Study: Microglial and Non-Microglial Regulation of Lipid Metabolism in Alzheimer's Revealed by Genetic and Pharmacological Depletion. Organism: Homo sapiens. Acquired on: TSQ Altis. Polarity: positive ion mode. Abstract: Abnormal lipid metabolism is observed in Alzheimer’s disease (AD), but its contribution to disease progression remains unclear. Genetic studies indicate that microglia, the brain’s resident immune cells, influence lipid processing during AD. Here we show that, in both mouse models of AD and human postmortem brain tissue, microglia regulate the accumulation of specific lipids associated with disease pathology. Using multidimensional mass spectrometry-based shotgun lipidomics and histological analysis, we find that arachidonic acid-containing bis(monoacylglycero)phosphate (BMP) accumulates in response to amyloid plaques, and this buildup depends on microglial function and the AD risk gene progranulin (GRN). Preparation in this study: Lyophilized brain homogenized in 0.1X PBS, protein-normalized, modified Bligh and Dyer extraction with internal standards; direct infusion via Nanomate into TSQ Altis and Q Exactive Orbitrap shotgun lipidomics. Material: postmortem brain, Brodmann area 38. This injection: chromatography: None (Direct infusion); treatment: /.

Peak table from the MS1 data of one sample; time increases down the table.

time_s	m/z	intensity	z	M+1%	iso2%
313	923.1	2.5e5	-	-	-
313	858.0	2.4e5	-	-	-
313	959.0	2.4e5	-	-	-
314	996.4	3.1e5	-	-	-
314	907.1	2.0e5	-	-	-
314	969.3	1.5e5	-	-	-
315	659.0	3.7e5	-	-	-
315	924.0	2.5e5	-	-	-
316	807.3	3.7e5	-	-	-
316	869.5	2.8e5	-	-	-
316	964.7	2.8e5	-	-	-
316	993.3	2.6e5	-	-	-
316	990.9	2.5e5	1	90	-
316	920.9	2.2e5	-	-	-
317	837.6	3.3e5	-	-	-
317	862.0	2.9e5	-	-	-
317	873.4	2.8e5	-	-	-
317	892.1	2.5e5	-	-	-
317	969.6	2.2e5	-	-	-
317	853.2	3.3e5	-	-	-
317	944.1	3.1e5	-	-	-
317	672.2	2.7e5	-	-	-
317	891.6	2.7e5	-	-	-
317	950.1	2.5e5	-	-	-
318	994.5	1.7e5	-	-	-
319	604.2	3.5e5	-	-	-
319	873.9	3.4e5	-	-	-
319	878.7	3.4e5	-	-	-
319	885.8	3.3e5	-	-	-
319	966.2	3.1e5	-	-	-
319	974.3	3.0e5	-	-	-
319	888.7	2.9e5	-	-	-
319	971.5	2.8e5	-	-	-
319	959.5	2.8e5	-	-	-
319	876.2	2.8e5	-	-	-
319	866.5	2.4e5	-	-	-
319	933.4	2.1e5	-	-	-
320	707.2	3.5e5	-	-	-
320	954.5	2.7e5	-	-	-
320	984.5	2.5e5	-	-	-
320	982.2	2.3e5	1	86	-
321	864.8	3.6e5	-	-	-
321	806.0	2.4e5	-	-	-
321	991.4	2.4e5	-	-	-
321	843.2	2.0e5	-	-	-
321	917.7	3.3e5	-	-	-
321	881.0	2.8e5	-	-	-
321	860.1	2.8e5	-	-	-
321	856.3	1.7e5	-	-	-
322	840.9	3.5e5	-	-	-
322	762.2	3.4e5	-	-	-
322	935.7	3.3e5	1	81	-
322	826.1	2.8e5	-	-	-
322	941.6	2.7e5	-	-	-
323	604.7	3.7e5	-	-	-
323	901.9	3.4e5	-	-	-
323	957.8	2.7e5	-	-	-
323	981.7	2.5e5	-	-	-
324	667.7	3.0e5	-	-	-
324	848.0	2.4e5	-	-	-
324	973.4	2.4e5	-	-	-
324	885.4	2.1e5	-	-	-
324	975.8	1.9e5	-	-	-
325	972.1	3.7e5	-	-	-
325	989.3	3.6e5	-	-	-
325	918.6	2.7e5	-	-	-
325	934.0	2.4e5	-	-	-
325	881.2	2.1e5	-	-	-
325	908.5	2.5e5	-	-	-
325	925.0	2.4e5	1	93	-
325	880.1	2.3e5	-	-	-
325	936.2	2.2e5	-	-	-
325	992.8	1.8e5	-	-	-
326	859.6	3.2e5	-	-	-
326	926.7	3.1e5	-	-	-
326	993.6	2.7e5	-	-	-
326	937.3	2.4e5	1	86	-
326	988.8	1.9e5	-	-	-
326	983.1	1.4e5	-	-	-
327	901.6	3.6e5	-	-	-
327	896.5	3.5e5	-	-	-
327	857.4	3.4e5	-	-	-
327	878.3	3.1e5	-	-	-
327	893.5	3.1e5	-	-	-
328	842.8	3.5e5	-	-	-
328	912.9	3.4e5	-	-	-
328	639.8	3.0e5	-	-	-
328	987.1	2.6e5	-	-	-
328	975.2	2.5e5	-	-	-
329	944.0	3.1e5	-	-	-
329	729.2	3.0e5	-	-	-
329	812.0	2.8e5	-	-	-
329	898.4	2.8e5	-	-	-
329	851.1	2.2e5	-	-	-
329	883.0	1.9e5	-	-	-
329	608.4	3.7e5	-	-	-
329	828.0	3.6e5	-	-	-
329	628.3	3.2e5	-	-	-
329	897.4	3.0e5	-	-	-
329	967.8	2.6e5	-	-	-
329	895.3	2.5e5	-	-	-
329	936.3	2.5e5	-	-	-
329	860.0	2.3e5	-	-	-
330	838.5	3.5e5	-	-	-
330	622.1	3.2e5	-	-	-
330	886.9	2.9e5	1	87	-
330	857.0	2.4e5	-	-	-
330	991.1	2.3e5	-	-	-
330	992.6	1.9e5	-	-	-
331	877.3	3.1e5	-	-	-
332	837.0	3.3e5	1	67	-
332	890.2	3.2e5	1	69	-
332	965.9	3.1e5	-	-	-
332	879.9	2.6e5	-	-	-
332	951.3	2.4e5	-	-	-
333	872.1	3.1e5	-	-	-
333	980.2	2.2e5	-	-	-
333	976.1	2.0e5	-	-	-
333	854.7	3.2e5	-	-	-
333	965.2	3.0e5	-	-	-
333	972.5	3.0e5	-	-	-
333	875.8	2.9e5	-	-	-
333	985.2	2.5e5	-	-	-
334	922.6	3.4e5	-	-	-
334	943.6	3.4e5	-	-	-
334	866.8	3.1e5	-	-	-
334	869.9	2.9e5	-	-	-
334	952.1	1.8e5	-	-	-
335	804.9	3.5e5	-	-	-
335	960.4	3.2e5	-	-	-
335	898.0	2.7e5	-	-	-
335	995.5	2.3e5	-	-	-
335	869.0	2.2e5	-	-	-
336	621.7	3.2e5	-	-	-
336	893.6	3.1e5	-	-	-
336	831.9	3.0e5	-	-	-
336	896.2	2.8e5	-	-	-
336	977.3	2.6e5	-	-	-
336	988.4	2.3e5	-	-	-
336	994.4	2.1e5	-	-	-
336	888.1	2.0e5	-	-	-
337	759.0	3.2e5	-	-	-
337	811.4	3.0e5	-	-	-
337	919.8	2.3e5	-	-	-
337	827.1	2.3e5	-	-	-
337	732.2	3.7e5	-	-	-
337	881.1	2.8e5	-	-	-
337	841.9	2.6e5	-	-	-
337	899.3	2.6e5	-	-	-
337	977.9	2.1e5	-	-	-
338	997.6	3.1e5	-	-	-
338	830.9	3.0e5	-	-	-
338	864.0	2.9e5	-	-	-
338	981.4	2.8e5	-	-	-
338	891.9	2.1e5	-	-	-
339	878.7	3.5e5	-	-	-
339	856.8	3.2e5	-	-	-
339	717.0	2.7e5	-	-	-
339	942.6	2.7e5	-	-	-
339	974.8	2.7e5	-	-	-
339	901.2	2.6e5	-	-	-
339	823.3	2.5e5	-	-	-
340	616.0	3.7e5	-	-	-
340	895.6	3.0e5	-	-	-
340	964.6	2.4e5	-	-	-
340	907.1	2.0e5	-	-	-
340	891.1	1.8e5	-	-	-
341	688.1	3.4e5	-	-	-
341	904.8	2.7e5	-	-	-
341	924.3	2.6e5	1	74	-
341	973.5	2.4e5	-	-	-
341	962.4	1.9e5	-	-	-
341	934.1	2.8e5	-	-	-
341	993.1	2.7e5	-	-	-
341	883.4	2.6e5	-	-	-
341	918.9	2.4e5	-	-	-
342	658.9	3.7e5	-	-	-
342	852.9	3.4e5	-	-	-
342	868.1	3.2e5	-	-	-
342	838.2	2.6e5	-	-	-
342	714.8	2.4e5	-	-	-
342	894.8	1.7e5	-	-	-
343	786.1	3.6e5	-	-	-
343	862.1	2.9e5	-	-	-
343	843.3	2.5e5	-	-	-
343	938.5	2.4e5	-	-	-
343	903.3	1.9e5	-	-	-
344	875.5	3.0e5	-	-	-
344	969.9	2.7e5	-	-	-
344	905.6	2.7e5	-	-	-
345	861.4	3.1e5	-	-	-
345	830.1	2.8e5	-	-	-
345	964.3	2.4e5	-	-	-
345	997.2	2.4e5	1	87	-
345	731.3	3.4e5	-	-	-
345	984.6	2.6e5	-	-	-
345	944.0	2.6e5	-	-	-
345	668.7	2.6e5	-	-	-
346	866.2	2.4e5	-	-	-
346	976.2	2.0e5	-	-	-
